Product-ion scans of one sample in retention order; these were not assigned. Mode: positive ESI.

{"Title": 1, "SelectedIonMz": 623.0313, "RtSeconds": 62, "data": [
  {"mz": 540.0046, "int": 100},
  {"mz": 623.0323, "int": 94},
  {"mz": 477.9860, "int": 42},
  {"mz": 558.0139, "int": 40},
  {"mz": 393.9702, "int": 28},
  {"mz": 413.9799, "int": 20},
  {"mz": 455.9922, "int": 18},
  {"mz": 475.9926, "int": 16},
  {"mz": 415.9660, "int": 15},
  {"mz": 457.9801, "int": 14}
]}

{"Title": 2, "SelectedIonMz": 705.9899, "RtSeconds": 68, "data": [
  {"mz": 644.0133, "int": 100},
  {"mz": 602.0090, "int": 31},
  {"mz": 705.9893, "int": 23},
  {"mz": 262.0641, "int": 20},
  {"mz": 664.0134, "int": 18},
  {"mz": 544.8667, "int": 15},
  {"mz": 360.1530, "int": 14},
  {"mz": 435.0935, "int": 13},
  {"mz": 427.9253, "int": 13},
  {"mz": 609.1899, "int": 12}
]}

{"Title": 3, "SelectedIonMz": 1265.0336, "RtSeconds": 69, "data": [
  {"mz": 644.0052, "int": 100},
  {"mz": 645.0266, "int": 22},
  {"mz": 646.0088, "int": 14},
  {"mz": 568.5840, "int": 10},
  {"mz": 289.1746, "int": 8},
  {"mz": 223.0537, "int": 8},
  {"mz": 632.9697, "int": 7},
  {"mz": 493.9391, "int": 6},
  {"mz": 293.2011, "int": 6},
  {"mz": 1160.5435, "int": 6}
]}

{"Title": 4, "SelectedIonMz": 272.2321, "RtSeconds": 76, "data": [
  {"mz": 100.1099, "int": 100},
  {"mz": 227.1709, "int": 65},
  {"mz": 209.1636, "int": 45},
  {"mz": 228.1745, "int": 13},
  {"mz": 210.1685, "int": 13},
  {"mz": 139.0830, "int": 12},
  {"mz": 188.1176, "int": 9},
  {"mz": 228.2083, "int": 7},
  {"mz": 127.0839, "int": 6},
  {"mz": 213.0018, "int": 6}
]}

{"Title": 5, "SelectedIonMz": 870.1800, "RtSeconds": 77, "data": [
  {"mz": 249.1562, "int": 100},
  {"mz": 644.0067, "int": 20},
  {"mz": 250.1633, "int": 12},
  {"mz": 251.1325, "int": 8},
  {"mz": 458.0074, "int": 7},
  {"mz": 616.2615, "int": 6},
  {"mz": 249.0921, "int": 6},
  {"mz": 667.9568, "int": 4},
  {"mz": 252.1772, "int": 4},
  {"mz": 419.2058, "int": 4}
]}

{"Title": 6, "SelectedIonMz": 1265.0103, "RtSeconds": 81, "data": [
  {"mz": 644.0107, "int": 100},
  {"mz": 645.0075, "int": 23},
  {"mz": 1108.8071, "int": 13},
  {"mz": 211.0727, "int": 13},
  {"mz": 660.2357, "int": 13},
  {"mz": 1059.9781, "int": 12},
  {"mz": 646.0116, "int": 12},
  {"mz": 575.5836, "int": 11},
  {"mz": 1158.9934, "int": 9},
  {"mz": 921.7292, "int": 9}
]}

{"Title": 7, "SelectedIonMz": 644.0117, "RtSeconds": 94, "data": [
  {"mz": 644.0027, "int": 100},
  {"mz": 296.1911, "int": 14},
  {"mz": 496.9789, "int": 13},
  {"mz": 217.0707, "int": 12},
  {"mz": 321.0852, "int": 12},
  {"mz": 373.2772, "int": 12},
  {"mz": 542.7360, "int": 11},
  {"mz": 352.8030, "int": 10},
  {"mz": 619.9399, "int": 10},
  {"mz": 641.9973, "int": 9}
]}

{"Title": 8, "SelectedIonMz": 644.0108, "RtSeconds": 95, "data": [
  {"mz": 644.0071, "int": 100},
  {"mz": 311.9550, "int": 14},
  {"mz": 139.9933, "int": 13},
  {"mz": 341.0614, "int": 11},
  {"mz": 461.0273, "int": 10},
  {"mz": 463.4471, "int": 9},
  {"mz": 157.0777, "int": 9},
  {"mz": 602.0236, "int": 9},
  {"mz": 262.9074, "int": 8},
  {"mz": 356.8861, "int": 8}
]}

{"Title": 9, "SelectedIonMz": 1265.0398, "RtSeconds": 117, "data": [
  {"mz": 644.0240, "int": 100},
  {"mz": 645.0237, "int": 34},
  {"mz": 813.1505, "int": 10},
  {"mz": 644.9693, "int": 9},
  {"mz": 1116.8800, "int": 8},
  {"mz": 778.7240, "int": 8},
  {"mz": 220.0519, "int": 7},
  {"mz": 547.9168, "int": 7},
  {"mz": 643.1855, "int": 6},
  {"mz": 796.0217, "int": 6}
]}

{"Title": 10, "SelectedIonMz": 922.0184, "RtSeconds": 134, "data": [
  {"mz": 301.1300, "int": 100},
  {"mz": 434.9246, "int": 95},
  {"mz": 570.1228, "int": 80},
  {"mz": 602.0219, "int": 70},
  {"mz": 898.8860, "int": 70},
  {"mz": 386.2159, "int": 69},
  {"mz": 713.8089, "int": 58},
  {"mz": 314.0081, "int": 56},
  {"mz": 521.8566, "int": 56},
  {"mz": 579.8303, "int": 54}
]}

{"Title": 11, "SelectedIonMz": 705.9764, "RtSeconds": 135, "data": [
  {"mz": 644.0231, "int": 100},
  {"mz": 705.9814, "int": 83},
  {"mz": 602.0438, "int": 41},
  {"mz": 393.9668, "int": 33},
  {"mz": 622.0737, "int": 26},
  {"mz": 622.0240, "int": 25},
  {"mz": 603.0253, "int": 21},
  {"mz": 247.9958, "int": 21},
  {"mz": 368.8445, "int": 19},
  {"mz": 243.9746, "int": 17}
]}

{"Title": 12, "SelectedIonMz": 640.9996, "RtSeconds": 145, "data": [
  {"mz": 602.0217, "int": 100},
  {"mz": 284.0522, "int": 44},
  {"mz": 582.0130, "int": 44},
  {"mz": 501.2050, "int": 38},
  {"mz": 516.9150, "int": 35},
  {"mz": 552.9778, "int": 34},
  {"mz": 427.8428, "int": 33},
  {"mz": 434.9702, "int": 32},
  {"mz": 341.0653, "int": 31},
  {"mz": 603.0274, "int": 15}
]}

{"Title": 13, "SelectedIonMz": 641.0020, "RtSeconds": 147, "data": [
  {"mz": 602.0275, "int": 100},
  {"mz": 581.9725, "int": 67},
  {"mz": 349.9602, "int": 66},
  {"mz": 351.8624, "int": 66},
  {"mz": 313.1416, "int": 63},
  {"mz": 289.9982, "int": 62},
  {"mz": 493.1426, "int": 61},
  {"mz": 280.0718, "int": 60},
  {"mz": 315.0453, "int": 54},
  {"mz": 362.8074, "int": 52}
]}

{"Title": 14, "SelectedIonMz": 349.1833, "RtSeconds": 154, "data": [
  {"mz": 304.1518, "int": 100},
  {"mz": 137.0889, "int": 86},
  {"mz": 172.0835, "int": 63},
  {"mz": 261.0227, "int": 49},
  {"mz": 153.8870, "int": 48},
  {"mz": 200.1085, "int": 45},
  {"mz": 266.9530, "int": 40}
]}

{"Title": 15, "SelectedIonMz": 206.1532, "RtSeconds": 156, "data": [
  {"mz": 107.0470, "int": 100},
  {"mz": 108.0500, "int": 15},
  {"mz": 107.0847, "int": 10},
  {"mz": 155.9719, "int": 7},
  {"mz": 137.0636, "int": 7},
  {"mz": 204.0932, "int": 7},
  {"mz": 113.0235, "int": 7},
  {"mz": 109.0568, "int": 7},
  {"mz": 200.0603, "int": 7},
  {"mz": 163.9352, "int": 5}
]}

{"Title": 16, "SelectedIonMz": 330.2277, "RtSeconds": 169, "data": [
  {"mz": 116.1050, "int": 100},
  {"mz": 123.1423, "int": 14},
  {"mz": 115.9365, "int": 13},
  {"mz": 173.1233, "int": 13},
  {"mz": 165.1292, "int": 13},
  {"mz": 279.2065, "int": 12},
  {"mz": 224.9126, "int": 11},
  {"mz": 117.1098, "int": 10},
  {"mz": 199.0619, "int": 9},
  {"mz": 265.0466, "int": 9}
]}

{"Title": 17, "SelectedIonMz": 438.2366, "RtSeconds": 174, "data": [
  {"mz": 438.2431, "int": 100},
  {"mz": 121.0261, "int": 20},
  {"mz": 119.0457, "int": 19},
  {"mz": 329.1716, "int": 18},
  {"mz": 169.0168, "int": 18},
  {"mz": 299.1795, "int": 17},
  {"mz": 339.9091, "int": 16},
  {"mz": 209.0377, "int": 13},
  {"mz": 255.1069, "int": 12},
  {"mz": 343.1127, "int": 12}
]}

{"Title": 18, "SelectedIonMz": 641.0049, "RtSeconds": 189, "data": [
  {"mz": 602.0215, "int": 100},
  {"mz": 510.0907, "int": 45},
  {"mz": 444.1757, "int": 45},
  {"mz": 622.0115, "int": 42},
  {"mz": 194.0565, "int": 39},
  {"mz": 340.1234, "int": 37},
  {"mz": 149.0900, "int": 32},
  {"mz": 549.3053, "int": 31},
  {"mz": 478.8351, "int": 30},
  {"mz": 620.5769, "int": 30}
]}

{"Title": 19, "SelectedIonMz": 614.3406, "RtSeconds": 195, "data": [
  {"mz": 614.3400, "int": 100},
  {"mz": 315.1122, "int": 22},
  {"mz": 363.1550, "int": 18},
  {"mz": 193.0819, "int": 18},
  {"mz": 282.9096, "int": 18},
  {"mz": 376.0908, "int": 18},
  {"mz": 263.1837, "int": 16},
  {"mz": 354.0395, "int": 16},
  {"mz": 542.8806, "int": 15},
  {"mz": 202.1016, "int": 15}
]}

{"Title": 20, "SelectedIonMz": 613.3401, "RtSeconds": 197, "data": [
  {"mz": 613.3485, "int": 100},
  {"mz": 317.1880, "int": 21},
  {"mz": 504.1362, "int": 21},
  {"mz": 280.0405, "int": 20},
  {"mz": 222.1148, "int": 17},
  {"mz": 342.2280, "int": 14},
  {"mz": 355.0541, "int": 13},
  {"mz": 236.1173, "int": 12},
  {"mz": 176.9360, "int": 12},
  {"mz": 428.0393, "int": 12}
]}

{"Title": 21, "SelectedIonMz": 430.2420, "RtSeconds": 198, "data": [
  {"mz": 216.1185, "int": 100},
  {"mz": 159.0636, "int": 43},
  {"mz": 123.1149, "int": 33},
  {"mz": 115.0380, "int": 16},
  {"mz": 217.1238, "int": 16},
  {"mz": 242.1331, "int": 15},
  {"mz": 124.1211, "int": 9},
  {"mz": 102.0900, "int": 8},
  {"mz": 270.9511, "int": 8},
  {"mz": 110.0907, "int": 7}
]}

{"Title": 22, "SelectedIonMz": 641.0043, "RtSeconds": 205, "data": [
  {"mz": 602.0114, "int": 100},
  {"mz": 430.8221, "int": 43},
  {"mz": 219.0740, "int": 40},
  {"mz": 406.1708, "int": 37},
  {"mz": 528.2812, "int": 36},
  {"mz": 249.1150, "int": 36},
  {"mz": 529.6609, "int": 36},
  {"mz": 526.1137, "int": 32},
  {"mz": 110.0036, "int": 31},
  {"mz": 381.2250, "int": 31}
]}

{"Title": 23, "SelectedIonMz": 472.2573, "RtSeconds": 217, "data": [
  {"mz": 472.2600, "int": 100},
  {"mz": 469.2553, "int": 23},
  {"mz": 177.0469, "int": 15},
  {"mz": 191.1162, "int": 15},
  {"mz": 270.1689, "int": 13},
  {"mz": 270.1280, "int": 12},
  {"mz": 286.0643, "int": 12},
  {"mz": 269.0987, "int": 10},
  {"mz": 453.1507, "int": 10},
  {"mz": 235.0011, "int": 10}
]}

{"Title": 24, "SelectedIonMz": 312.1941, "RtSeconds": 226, "data": [
  {"mz": 213.0907, "int": 100},
  {"mz": 214.0931, "int": 22},
  {"mz": 195.0854, "int": 15},
  {"mz": 185.0965, "int": 13},
  {"mz": 170.0682, "int": 12},
  {"mz": 219.0368, "int": 10},
  {"mz": 213.0625, "int": 9},
  {"mz": 196.0944, "int": 9},
  {"mz": 169.0663, "int": 9},
  {"mz": 165.0312, "int": 8}
]}

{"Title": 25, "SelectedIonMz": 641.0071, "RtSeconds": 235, "data": [
  {"mz": 602.0328, "int": 100},
  {"mz": 603.0239, "int": 46},
  {"mz": 506.2012, "int": 39},
  {"mz": 287.1219, "int": 37},
  {"mz": 390.2170, "int": 37},
  {"mz": 221.1335, "int": 35},
  {"mz": 466.9081, "int": 35},
  {"mz": 253.9961, "int": 35},
  {"mz": 261.0280, "int": 34},
  {"mz": 330.1282, "int": 31}
]}

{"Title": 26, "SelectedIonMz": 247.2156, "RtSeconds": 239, "data": [
  {"mz": 247.2169, "int": 100},
  {"mz": 165.1287, "int": 27},
  {"mz": 229.0603, "int": 15},
  {"mz": 119.0886, "int": 15},
  {"mz": 178.1273, "int": 14},
  {"mz": 111.0427, "int": 12},
  {"mz": 173.0982, "int": 11},
  {"mz": 166.1368, "int": 10},
  {"mz": 203.0605, "int": 10},
  {"mz": 196.0137, "int": 9}
]}

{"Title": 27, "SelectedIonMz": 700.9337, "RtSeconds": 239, "data": [
  {"mz": 644.0143, "int": 100},
  {"mz": 284.1015, "int": 19},
  {"mz": 348.1271, "int": 18},
  {"mz": 454.2759, "int": 18},
  {"mz": 133.0845, "int": 18},
  {"mz": 177.1131, "int": 18},
  {"mz": 539.2814, "int": 16},
  {"mz": 673.8465, "int": 16},
  {"mz": 645.0933, "int": 15},
  {"mz": 395.1033, "int": 14}
]}

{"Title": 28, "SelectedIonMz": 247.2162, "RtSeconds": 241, "data": [
  {"mz": 247.2135, "int": 100},
  {"mz": 165.1403, "int": 28},
  {"mz": 166.1474, "int": 24},
  {"mz": 99.0484, "int": 14},
  {"mz": 148.0856, "int": 12},
  {"mz": 144.0897, "int": 11},
  {"mz": 160.0924, "int": 10},
  {"mz": 184.9745, "int": 8}
]}

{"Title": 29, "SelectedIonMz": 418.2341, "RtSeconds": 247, "data": [
  {"mz": 225.0861, "int": 100},
  {"mz": 197.0943, "int": 21},
  {"mz": 226.0918, "int": 15},
  {"mz": 198.1036, "int": 15},
  {"mz": 179.0859, "int": 13},
  {"mz": 182.0647, "int": 12},
  {"mz": 155.0901, "int": 11},
  {"mz": 133.0859, "int": 10},
  {"mz": 319.1387, "int": 10},
  {"mz": 163.0881, "int": 10}
]}

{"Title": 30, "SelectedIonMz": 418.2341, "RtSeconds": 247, "data": [
  {"mz": 225.0905, "int": 100},
  {"mz": 169.0992, "int": 59},
  {"mz": 197.0917, "int": 25},
  {"mz": 198.0950, "int": 17},
  {"mz": 195.1152, "int": 14},
  {"mz": 161.0157, "int": 14},
  {"mz": 126.0557, "int": 13},
  {"mz": 226.0929, "int": 13},
  {"mz": 329.1151, "int": 13},
  {"mz": 243.0798, "int": 13}
]}

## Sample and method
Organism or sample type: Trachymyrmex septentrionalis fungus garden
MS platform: maXis
Method: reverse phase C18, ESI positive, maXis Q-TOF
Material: fungus garden
Extract: dichloromethane-methanol 2:1
Latitude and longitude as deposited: 33.08 N, 81.77 W
Title: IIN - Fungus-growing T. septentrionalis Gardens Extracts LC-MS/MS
